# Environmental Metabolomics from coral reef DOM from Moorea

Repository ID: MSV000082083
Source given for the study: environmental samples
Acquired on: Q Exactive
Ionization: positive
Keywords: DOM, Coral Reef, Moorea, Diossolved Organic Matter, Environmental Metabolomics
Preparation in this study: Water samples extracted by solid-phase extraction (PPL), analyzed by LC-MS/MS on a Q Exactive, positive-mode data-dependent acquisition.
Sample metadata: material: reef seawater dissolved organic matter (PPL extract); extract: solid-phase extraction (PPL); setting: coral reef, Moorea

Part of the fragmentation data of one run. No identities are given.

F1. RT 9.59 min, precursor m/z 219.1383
173.133/100 | 219.138/79 | 145.101/34 | 131.086/28 | 191.143/17
159.117/11 | 119.086/11 | 159.081/7 | 201.128/6 | 133.101/6
105.070/5 | 177.091/5 | 158.109/5 | 147.117/5 | 107.086/4
117.070/4 | 135.080/4 | 91.054/4 | 81.070/3 | 121.101/3
163.076/3 | 191.107/3 | 93.070/3 | 175.148/3 | 144.093/2
95.086/2 | 145.065/2 | 109.102/2

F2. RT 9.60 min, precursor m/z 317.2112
207.102/100 | 317.210/28 | 299.200/17 | 243.138/15 | 111.117/15
145.101/15 | 133.101/15 | 119.086/14 | 105.070/13 | 151.039/13
139.039/11 | 189.091/10 | 161.096/10 | 143.086/10 | 157.101/8
107.086/8 | 95.086/8 | 109.101/8 | 93.070/8 | 81.070/7
159.117/7 | 131.086/7 | 91.054/7 | 177.091/7 | 197.133/7
171.117/5 | 121.101/5 | 191.107/5

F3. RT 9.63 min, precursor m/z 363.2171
313.179/100 | 285.185/29 | 105.070/26 | 295.169/23 | 145.101/23
267.174/21 | 331.190/20 | 177.091/18 | 119.086/16 | 133.101/15
217.122/13 | 95.086/12 | 131.086/11 | 171.117/11 | 191.107/11
91.054/10 | 143.086/9 | 345.206/9 | 107.086/9 | 157.101/8
93.070/8 | 159.117/8 | 173.133/8 | 123.080/8 | 147.117/7
81.070/7 | 121.101/7 | 205.122/7

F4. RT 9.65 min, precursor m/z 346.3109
346.311/100 | 233.190/19 | 114.128/13 | 177.128/10 | 121.065/5
328.300/2 | 114.092/2 | 91.054/1 | 135.080/1 | 199.133/1
254.248/1 | 290.247/1 | 126.128/1 | 167.107/1 | 264.233/1
163.112/1 | 314.182/1 | 175.112/1 | 234.184/1 | 310.250/1
83.086/1

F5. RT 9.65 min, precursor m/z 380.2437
313.179/100 | 207.102/66 | 109.101/37 | 331.190/31 | 285.184/27
345.207/25 | 147.080/23 | 112.112/19 | 295.169/17 | 362.285/16
105.070/13 | 145.101/13 | 267.174/13 | 363.217/12 | 119.086/11
177.091/11 | 191.106/10 | 133.101/9 | 131.086/8 | 107.086/8
217.123/8 | 171.117/8 | 95.085/7 | 91.054/7 | 303.195/6
159.117/6 | 93.070/6 | 175.076/6

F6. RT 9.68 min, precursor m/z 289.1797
159.117/100 | 187.148/76 | 215.143/74 | 289.183/63 | 197.133/62
167.071/52 | 107.086/43 | 211.148/41 | 121.101/41 | 103.039/39
157.101/34 | 95.086/33 | 145.101/33 | 119.086/27 | 229.159/26
271.169/26 | 125.060/23 | 169.101/21 | 257.154/20 | 131.086/18
105.070/15 | 239.144/14 | 93.070/11 | 81.070/11 | 133.101/10
173.096/9 | 117.070/8 | 159.081/8

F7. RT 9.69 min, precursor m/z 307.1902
159.117/100 | 187.148/62 | 197.133/61 | 215.143/58 | 157.101/53
107.086/51 | 211.148/44 | 103.039/39 | 121.101/37 | 145.101/35
125.060/33 | 167.071/32 | 95.086/32 | 119.086/31 | 289.180/27
131.086/25 | 169.101/21 | 105.070/21 | 81.070/21 | 133.101/21
229.159/20 | 109.101/19 | 271.169/17 | 117.070/15 | 93.070/15
97.065/14 | 239.143/14 | 157.086/13

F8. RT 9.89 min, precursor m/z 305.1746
255.138/100 | 305.174/66 | 185.133/64 | 227.143/60 | 145.101/53
131.086/49 | 143.086/47 | 157.101/46 | 105.070/38 | 273.149/38
119.086/36 | 209.133/36 | 199.148/34 | 169.101/32 | 93.070/28
213.128/28 | 171.137/27 | 183.117/25 | 185.096/24 | 107.086/23
287.164/23 | 81.069/23 | 91.054/23 | 115.075/22 | 155.086/20
129.018/20 | 133.101/19 | 159.081/19

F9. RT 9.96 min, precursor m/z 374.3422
374.340/100 | 114.128/11 | 85.101/11 | 135.080/3 | 166.123/2
126.128/2 | 261.221/2 | 292.263/2 | 248.201/2 | 356.331/1
177.127/1 | 127.148/1 | 83.086/1 | 338.285/1

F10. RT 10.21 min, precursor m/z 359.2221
105.070/100 | 243.138/90 | 145.101/80 | 299.200/75 | 109.101/65
81.070/56 | 119.086/53 | 91.054/52 | 157.101/48 | 133.101/48
131.086/42 | 95.086/42 | 177.091/41 | 257.154/39 | 143.086/37
197.133/36 | 93.070/34 | 107.086/32 | 231.138/28 | 121.101/25
171.117/25 | 201.091/23 | 191.107/23 | 147.117/22 | 199.148/21
187.075/21 | 225.128/20 | 159.117/19

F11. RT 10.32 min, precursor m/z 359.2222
105.070/100 | 243.138/86 | 145.101/81 | 299.200/76 | 109.101/72
81.070/53 | 119.086/51 | 133.101/50 | 157.101/49 | 131.086/46
91.054/45 | 95.086/44 | 197.133/39 | 143.086/39 | 177.091/39
107.086/36 | 257.154/35 | 93.070/35 | 171.117/30 | 231.138/29
121.101/27 | 191.107/23 | 159.117/23 | 147.117/23 | 201.091/22
199.148/21 | 225.128/21 | 187.075/19

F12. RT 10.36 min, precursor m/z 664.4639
270.316/100 | 89.060/98 | 133.086/73 | 277.216/45 | 233.190/31
121.065/24 | 177.113/23 | 87.044/19 | 165.091/16 | 147.081/16
647.438/12 | 131.070/10 | 664.464/9 | 321.243/8 | 149.096/6
175.097/6 | 191.107/5 | 209.117/5 | 447.348/5 | 535.313/4
163.112/4 | 135.080/4 | 259.205/4 | 370.348/4 | 167.107/3
221.139/3 | 235.133/3 | 119.086/3

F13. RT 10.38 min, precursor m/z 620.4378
89.060/100 | 133.086/78 | 277.216/45 | 233.190/31 | 270.316/26
121.065/26 | 177.113/23 | 165.091/20 | 87.044/20 | 603.411/18
147.081/15 | 321.243/9 | 491.286/8 | 620.441/8 | 209.117/8
131.070/7 | 149.097/6 | 191.107/6 | 447.346/5 | 93.070/4
175.097/4 | 163.112/4 | 235.133/4 | 259.207/4 | 135.081/3
177.128/3 | 167.107/3 | 221.138/3

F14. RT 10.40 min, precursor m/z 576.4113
270.316/100 | 89.060/49 | 133.086/38 | 277.216/25 | 233.190/16
121.065/16 | 165.091/12 | 177.112/12 | 559.384/11 | 271.319/9
480.960/7 | 147.081/7 | 87.044/7 | 447.259/7 | 209.117/4
321.243/4 | 117.055/4 | 149.097/3 | 93.070/3 | 131.070/3
191.107/3 | 119.085/3 | 512.986/3 | 107.086/2 | 221.138/2
193.122/2 | 576.406/2 | 163.112/2

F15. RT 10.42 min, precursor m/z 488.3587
89.060/100 | 359.207/77 | 133.086/75 | 121.065/60 | 165.091/52
277.216/45 | 471.332/42 | 233.190/31 | 177.113/21 | 147.081/19
209.117/18 | 87.044/8 | 321.242/7 | 93.070/7 | 271.154/7
149.096/5 | 315.179/5 | 119.086/5 | 191.107/4 | 447.349/4
91.054/4 | 167.106/4 | 135.080/4 | 107.086/3 | 253.143/3
119.050/3 | 95.086/3 | 163.113/3

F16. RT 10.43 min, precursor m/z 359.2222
109.101/100 | 105.070/73 | 243.138/64 | 145.101/57 | 299.200/50
157.101/47 | 81.070/45 | 119.086/42 | 197.133/40 | 95.086/38
143.086/36 | 133.101/35 | 91.054/33 | 131.086/32 | 107.086/30
93.070/28 | 171.117/27 | 177.091/27 | 231.138/26 | 257.154/25
159.117/25 | 185.133/23 | 121.101/22 | 147.117/21 | 199.148/19
201.091/19 | 225.128/18 | 253.195/18

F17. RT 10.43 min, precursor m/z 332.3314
332.331/100 | 91.054/32 | 240.269/20

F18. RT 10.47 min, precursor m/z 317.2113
207.102/100 | 111.117/17 | 243.138/16 | 299.201/16 | 133.101/14
151.039/13 | 119.086/12 | 105.070/12 | 145.101/12 | 139.039/10
189.091/10 | 161.096/9 | 143.086/9 | 157.101/8 | 177.091/7
93.070/7 | 109.101/7 | 107.086/7 | 131.086/7 | 81.070/6
91.054/6 | 197.133/6 | 95.086/6 | 159.117/6 | 121.101/5
245.154/5 | 191.107/5 | 163.076/4

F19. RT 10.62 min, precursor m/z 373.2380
281.190/100 | 253.195/86 | 197.133/73 | 373.237/54 | 225.128/41
313.216/40 | 183.117/38 | 211.148/30 | 159.117/29 | 169.101/27
155.086/25 | 157.101/23 | 239.143/22 | 171.117/22 | 105.070/20
341.211/19 | 119.086/18 | 107.086/17 | 95.086/17 | 143.086/17
211.112/17 | 185.133/16 | 257.154/16 | 145.101/15 | 109.101/14
213.128/14 | 187.112/13 | 93.070/13

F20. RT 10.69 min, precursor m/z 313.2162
313.216/100 | 281.190/76 | 253.195/69 | 197.133/56 | 109.101/47
183.117/38 | 169.101/34 | 171.117/34 | 81.070/33 | 211.148/31
157.102/29 | 143.086/29 | 95.086/29 | 145.101/28 | 105.070/28
155.086/28 | 119.086/27 | 225.128/27 | 109.065/26 | 107.086/25
239.144/24 | 203.143/23 | 99.081/22 | 159.117/22 | 133.101/22
131.086/22 | 93.070/20 | 221.133/20

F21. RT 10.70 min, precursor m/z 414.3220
271.154/100 | 121.065/70 | 89.060/51 | 165.091/47 | 133.086/27
85.101/22 | 414.316/17 | 209.117/13 | 93.070/9 | 397.295/7
177.112/7 | 247.206/6 | 147.081/6 | 291.232/6 | 183.102/5
91.054/3 | 227.128/3 | 95.086/2 | 95.049/2 | 81.070/2
109.101/2 | 107.086/2 | 149.096/2 | 119.049/2 | 396.362/2
135.081/2 | 87.044/2 | 163.112/1

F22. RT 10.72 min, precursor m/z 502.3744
89.060/100 | 133.086/72 | 121.065/65 | 165.091/51 | 359.207/51
291.232/33 | 485.350/32 | 85.101/23 | 93.070/22 | 177.113/19
147.080/19 | 247.206/18 | 133.101/17 | 149.096/16 | 107.086/16
135.081/16 | 209.117/16 | 95.086/14 | 119.086/14 | 145.102/14
109.102/14 | 81.070/13 | 447.348/12 | 163.112/11 | 121.101/10
157.101/9 | 95.049/9 | 171.117/9

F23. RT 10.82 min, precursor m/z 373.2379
281.190/100 | 313.216/92 | 197.133/64 | 253.195/62 | 373.236/56
81.070/54 | 169.101/52 | 171.117/49 | 183.117/45 | 225.128/43
341.211/43 | 211.148/43 | 157.101/42 | 109.101/42 | 299.200/37
107.086/36 | 119.086/36 | 145.101/35 | 105.070/35 | 143.086/35
239.144/34 | 155.086/33 | 131.086/33 | 159.117/33 | 95.085/29
195.117/29 | 93.070/28 | 133.101/24

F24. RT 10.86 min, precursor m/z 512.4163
89.060/100 | 133.086/57 | 85.101/18 | 177.112/18 | 495.389/12
327.201/9 | 257.248/8 | 117.091/5 | 301.273/5 | 97.101/4
87.044/4 | 111.117/3 | 221.138/3 | 447.347/3 | 99.117/2
169.195/2 | 213.221/2 | 283.175/2 | 83.086/2 | 239.149/2
113.133/2 | 107.070/2 | 195.123/1 | 131.070/1 | 451.363/1
512.412/1

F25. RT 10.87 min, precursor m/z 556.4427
89.060/100 | 133.086/60 | 177.113/22 | 85.101/18 | 418.996/11
539.416/10 | 489.057/8 | 447.346/8 | 97.101/8 | 109.101/8
257.247/7 | 117.091/7 | 87.044/6 | 119.086/6 | 81.070/6
301.274/6 | 371.228/6 | 91.057/6 | 121.101/6 | 93.070/6
147.117/5 | 95.086/5 | 221.139/5 | 111.117/5 | 107.086/5
105.070/3 | 83.086/3 | 171.117/3

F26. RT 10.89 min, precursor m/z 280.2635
95.086/100 | 263.237/99 | 81.070/88 | 109.101/75 | 245.226/69
280.263/67 | 83.086/56 | 97.101/43 | 123.117/40 | 121.101/32
133.101/30 | 135.117/29 | 149.133/27 | 147.117/27 | 107.086/24
161.133/24 | 163.148/22 | 93.070/22 | 114.091/21 | 137.133/20
119.086/20 | 175.148/19 | 100.076/18 | 165.164/17 | 128.107/16
151.148/16 | 97.065/15 | 111.117/14

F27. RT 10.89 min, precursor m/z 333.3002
89.060/100 | 151.097/56 | 85.101/47 | 133.086/22 | 283.242/13
107.070/6 | 107.085/5 | 301.216/5 | 173.132/5 | 95.086/5
81.070/5 | 109.101/4 | 145.101/4 | 187.148/4 | 121.101/4
135.117/4 | 159.117/4 | 147.117/4 | 297.185/3 | 119.086/3
133.101/3 | 161.132/3 | 213.164/3 | 105.070/3 | 175.148/3
99.117/3 | 93.070/3 | 199.149/3

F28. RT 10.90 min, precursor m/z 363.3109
89.060/100 | 133.086/36 | 195.123/19 | 85.101/17 | 177.112/7
107.070/6 | 151.097/5 | 363.310/3 | 97.101/3 | 111.117/2
83.086/2 | 99.117/1 | 257.248/1 | 87.044/1 | 322.227/1

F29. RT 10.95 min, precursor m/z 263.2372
263.237/100 | 95.086/73 | 81.070/70 | 109.101/48 | 245.227/32
123.117/24 | 121.101/15 | 93.070/15 | 133.101/15 | 137.133/13
135.117/13 | 107.086/13 | 161.132/12 | 147.117/11 | 163.148/11
119.086/11 | 79.054/11 | 83.086/10 | 91.054/10 | 149.133/9
175.148/9 | 105.070/9 | 165.164/8 | 151.148/8 | 189.163/7
99.080/6 | 85.065/5 | 113.096/4

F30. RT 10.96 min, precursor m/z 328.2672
263.237/100 | 95.086/91 | 245.226/86 | 81.070/76 | 280.263/74
109.101/67 | 83.086/49 | 328.264/49 | 97.101/41 | 123.117/37
133.101/34 | 121.101/31 | 147.117/30 | 287.240/30 | 161.133/27
149.133/25 | 119.086/24 | 311.240/24 | 93.070/23 | 135.117/22
163.148/22 | 175.148/20 | 107.086/20 | 179.179/17 | 137.133/16
114.091/15 | 100.076/15 | 105.070/15

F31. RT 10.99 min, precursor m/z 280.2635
263.237/100 | 95.086/87 | 280.263/76 | 81.070/74 | 245.226/66
109.101/61 | 83.086/47 | 97.101/35 | 123.117/33 | 121.101/28
147.117/24 | 133.101/23 | 149.133/23 | 135.117/23 | 161.133/21
93.070/19 | 163.148/18 | 107.086/18 | 137.133/18 | 114.091/18
165.164/16 | 175.148/16 | 151.148/16 | 119.086/15 | 100.076/14
111.081/14 | 128.107/13 | 189.164/12

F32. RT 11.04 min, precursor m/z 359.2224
359.226/100 | 109.101/22 | 183.117/18 | 281.190/16 | 199.112/16
299.201/11 | 253.195/10 | 197.133/9 | 213.164/8 | 75.044/7
271.206/6 | 171.117/6 | 241.160/6 | 263.180/6 | 223.148/5
185.132/5 | 157.101/5 | 145.101/4 | 217.122/4 | 95.086/4
225.127/4 | 107.085/4 | 199.149/4 | 121.101/4 | 161.096/4
239.142/4 | 93.070/4 | 181.101/3

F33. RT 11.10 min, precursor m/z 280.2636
95.086/100 | 81.070/89 | 109.101/69 | 263.237/62 | 280.264/55
83.086/55 | 245.226/52 | 97.101/36 | 133.101/32 | 123.117/32
121.101/31 | 147.117/26 | 107.086/25 | 161.133/25 | 119.086/24
93.070/23 | 135.117/22 | 114.092/19 | 105.070/17 | 100.076/13
163.148/13 | 97.065/12 | 175.149/7 | 137.133/7 | 151.148/7
149.133/7 | 111.117/7 | 91.054/6

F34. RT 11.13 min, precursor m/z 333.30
89.060/100 | 151.097/32 | 133.086/22 | 85.101/17 | 107.070/5
301.215/5 | 283.240/4 | 95.086/3 | 121.101/2 | 98.060/2
175.148/2 | 273.222/1 | 107.085/1 | 83.085/1 | 145.101/1
159.116/1 | 131.085/1 | 161.132/1 | 109.101/1

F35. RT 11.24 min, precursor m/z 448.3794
85.065/100 | 166.123/85 | 149.096/58 | 167.107/29 | 148.112/26
107.086/22 | 121.101/17 | 131.086/15 | 108.081/12 | 93.070/11
84.081/10 | 95.086/9 | 282.280/9 | 125.096/9 | 81.070/8
133.101/8 | 91.054/4 | 97.101/4 | 139.112/4 | 109.065/4
430.366/4 | 151.113/4 | 123.081/3 | 111.081/3 | 79.054/3
109.102/2 | 81.973/2

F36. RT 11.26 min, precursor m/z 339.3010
339.301/100 | 321.290/66 | 304.263/24 | 305.247/14 | 197.165/13
95.086/11 | 81.070/11 | 322.274/9 | 84.045/9 | 109.101/8
180.138/7 | 121.101/7 | 287.237/7 | 93.070/7 | 168.175/6
105.070/6 | 135.117/6 | 107.086/5 | 83.086/5 | 133.101/5
119.085/5 | 277.253/4 | 123.117/4 | 79.055/4 | 97.101/4
163.148/3 | 211.182/3 | 149.133/3

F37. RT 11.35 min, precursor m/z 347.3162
89.060/100 | 151.097/28 | 133.086/19 | 85.101/16 | 107.070/6
97.101/2 | 83.086/2 | 130.087/1 | 111.117/1

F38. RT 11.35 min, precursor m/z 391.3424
89.060/100 | 133.086/35 | 195.123/19 | 85.101/15 | 177.112/7
151.096/6 | 107.070/5 | 97.101/4 | 350.260/2 | 83.086/1
149.023/1 | 87.044/1 | 95.086/1

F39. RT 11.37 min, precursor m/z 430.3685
93.070/100 | 133.101/89 | 151.112/64 | 168.138/38 | 110.097/17
81.070/16 | 107.086/14 | 150.128/12 | 95.086/11 | 91.054/11
109.101/10 | 98.097/10 | 105.070/8 | 121.101/6 | 136.112/6
119.086/6 | 123.117/5 | 245.227/5 | 263.237/5 | 280.264/5
83.085/5 | 97.101/5 | 135.117/3 | 175.148/3 | 149.096/2
161.133/2 | 100.075/2 | 125.097/2

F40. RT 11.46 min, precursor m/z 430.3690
93.070/100 | 133.101/85 | 430.369/73 | 151.112/53 | 168.139/51
110.097/20 | 109.102/13 | 150.128/12 | 107.085/12 | 81.070/11
95.086/11 | 105.070/8 | 91.054/8 | 263.237/6 | 135.117/6
121.101/6 | 98.096/6 | 149.097/5 | 125.096/3 | 123.117/3
119.086/2 | 83.086/2 | 131.086/2 | 245.226/2 | 161.133/2
175.149/2 | 79.054/2 | 280.264/2

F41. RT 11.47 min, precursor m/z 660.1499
579.071/100 | 91.057/42 | 297.045/25 | 475.005/24 | 167.056/21
181.072/17 | 490.997/14 | 269.070/13 | 107.053/13 | 418.995/12
163.061/7 | 281.192/5 | 359.028/5 | 578.986/5 | 149.045/5
493.015/4 | 81.070/4 | 297.184/4 | 131.086/4 | 95.085/4
315.056/3 | 109.064/3 | 107.086/3 | 93.070/3 | 160.943/3

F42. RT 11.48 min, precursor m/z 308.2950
95.086/100 | 81.070/96 | 291.268/67 | 109.101/64 | 273.258/52
97.101/49 | 83.086/43 | 133.101/39 | 121.101/33 | 123.117/30
147.117/29 | 135.117/29 | 161.132/25 | 107.086/23 | 100.076/22
119.086/22 | 93.070/17 | 111.080/17 | 137.132/17 | 79.054/16
175.148/16 | 111.117/16 | 105.070/15 | 91.054/14 | 128.107/13
97.065/8 | 177.164/8 | 114.092/8

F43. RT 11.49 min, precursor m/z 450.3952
151.112/100 | 133.101/95 | 93.070/95 | 107.086/63 | 282.280/32
169.123/23 | 123.117/20 | 109.101/17 | 168.139/16 | 432.385/15
91.054/13 | 105.070/12 | 111.081/11 | 150.128/10 | 81.070/10
135.117/8 | 247.243/5 | 83.086/5 | 149.133/5 | 265.255/5
111.117/4 | 125.097/4 | 121.102/4 | 95.086/4 | 97.102/4
283.265/4 | 447.349/3 | 109.065/3

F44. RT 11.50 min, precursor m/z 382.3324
86.060/100 | 75.044/33 | 101.060/31 | 144.102/22 | 112.076/21
350.306/9 | 224.107/8 | 359.030/6 | 350.250/4

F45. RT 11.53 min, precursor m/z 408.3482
144.102/100 | 112.076/99 | 144.138/22 | 126.092/15 | 84.081/7
109.065/2 | 109.101/2 | 95.049/2 | 127.076/2 | 83.086/2
94.065/2 | 95.086/1 | 81.070/1 | 99.081/1 | 97.065/1
85.065/1

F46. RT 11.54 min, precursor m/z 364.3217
100.076/100 | 95.086/5 | 332.295/4 | 82.065/4 | 154.123/3
93.070/3 | 81.070/2 | 228.232/2 | 109.101/1 | 97.101/1
121.101/1

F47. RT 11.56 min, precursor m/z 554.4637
89.060/100 | 133.086/56 | 85.101/18 | 177.112/17 | 537.435/12
327.202/7 | 97.101/6 | 299.294/6 | 111.117/6 | 87.044/5
83.086/4 | 447.346/2 | 99.117/2 | 418.998/2 | 117.091/2
536.503/2 | 343.323/2 | 107.070/2 | 109.102/2 | 81.070/2
131.070/2 | 125.132/2 | 221.138/1 | 257.193/1 | 255.269/1
149.096/1 | 95.086/1 | 130.087/1

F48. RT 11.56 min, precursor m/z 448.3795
186.149/100 | 154.123/52 | 448.380/33 | 109.101/12 | 95.086/6
416.353/6 | 81.070/5 | 119.086/4 | 137.096/4 | 93.070/3
121.101/2 | 398.342/2 | 91.054/2 | 399.327/2 | 107.086/2
133.101/2 | 156.139/2 | 135.117/2 | 136.112/2 | 166.123/2
111.117/2 | 149.133/1 | 105.070/1 | 149.096/1 | 145.101/1
131.085/1 | 173.133/1

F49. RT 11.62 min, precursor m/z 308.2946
95.086/100 | 81.070/92 | 291.268/84 | 109.101/64 | 273.257/56
97.101/54 | 83.086/53 | 123.117/40 | 308.292/39 | 121.101/38
133.101/38 | 135.117/28 | 119.086/27 | 107.086/25 | 93.070/25
147.117/24 | 114.091/18 | 91.054/18 | 161.133/18 | 111.117/17
175.148/17 | 105.070/16 | 97.065/15 | 149.132/12 | 137.133/12
100.076/12 | 111.081/12 | 128.107/11

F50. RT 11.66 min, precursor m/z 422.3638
158.118/100 | 126.091/66 | 140.107/17 | 81.070/17 | 98.097/14
83.086/13 | 111.081/8 | 109.065/3 | 158.153/3 | 82.065/3
141.091/2 | 79.054/2 | 95.086/2

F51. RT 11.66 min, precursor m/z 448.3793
186.149/100 | 448.380/44 | 154.123/35 | 109.101/7 | 416.353/7
95.086/3 | 398.343/3 | 137.096/3 | 166.123/3 | 184.133/3
81.070/2 | 156.138/2 | 93.070/2 | 119.086/2 | 111.117/2
188.165/1 | 121.101/1 | 107.086/1 | 91.054/1
